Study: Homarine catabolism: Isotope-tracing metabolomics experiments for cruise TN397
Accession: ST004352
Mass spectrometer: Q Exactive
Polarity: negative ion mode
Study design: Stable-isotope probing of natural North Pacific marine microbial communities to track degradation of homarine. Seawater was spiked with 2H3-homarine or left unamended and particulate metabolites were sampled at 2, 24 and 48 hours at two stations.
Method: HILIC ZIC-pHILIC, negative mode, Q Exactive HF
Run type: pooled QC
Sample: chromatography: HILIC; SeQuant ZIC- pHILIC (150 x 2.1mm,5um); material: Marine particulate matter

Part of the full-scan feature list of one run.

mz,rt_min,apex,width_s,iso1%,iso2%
146.035,12.65,1.8e5,26,-,-
98.035,12.65,1.5e5,19,-,-
104.024,12.65,1.4e5,22,-,-
150.030,12.65,1.2e5,13,-,-
127.050,12.65,1.2e5,38,-,-
214.080,12.65,8.6e4,20,-,-
97.003,12.65,8.2e4,13,-,-
117.045,12.65,7.6e4,50,-,-
93.045,12.65,6.9e4,65,-,-
135.019,12.65,6.0e4,51,-,-
226.073,12.65,5.6e4,21,-,-
85.003,12.65,5.5e4,11,-,-
112.050,12.65,4.8e4,6,-,-
230.068,12.65,4.2e4,6,-,-
99.019,12.67,4.1e5,48,-,-
162.067,12.67,3.8e5,33,-,-
121.040,12.67,3.7e5,34,-,-
189.078,12.67,3.1e5,34,-,-
172.062,12.67,3.0e5,30,-,-
89.013,12.67,2.8e5,42,-,-
67.029,12.67,2.8e5,31,-,-
96.056,12.67,2.7e5,41,-,-
84.019,12.67,2.3e5,32,-,-
161.046,12.67,2.1e5,34,-,-
202.073,12.67,2.0e5,25,-,-
135.055,12.67,1.9e5,32,-,-
139.050,12.67,1.7e5,22,-,-
164.046,12.67,1.6e5,21,-,-
140.046,12.67,1.6e5,34,-,-
135.030,12.67,1.6e5,15,-,-
151.062,12.67,1.4e5,11,-,-
123.019,12.67,1.4e5,29,-,-
184.062,12.67,1.4e5,37,-,-
112.039,12.67,1.1e5,34,-,-
200.094,12.67,1.1e5,33,-,-
61.027,12.67,1.1e5,21,-,-
156.056,12.67,1.1e5,48,-,-
110.024,12.67,1.0e5,36,-,-
94.040,12.67,1.0e5,22,-,-
158.072,12.67,1.0e5,32,-,-
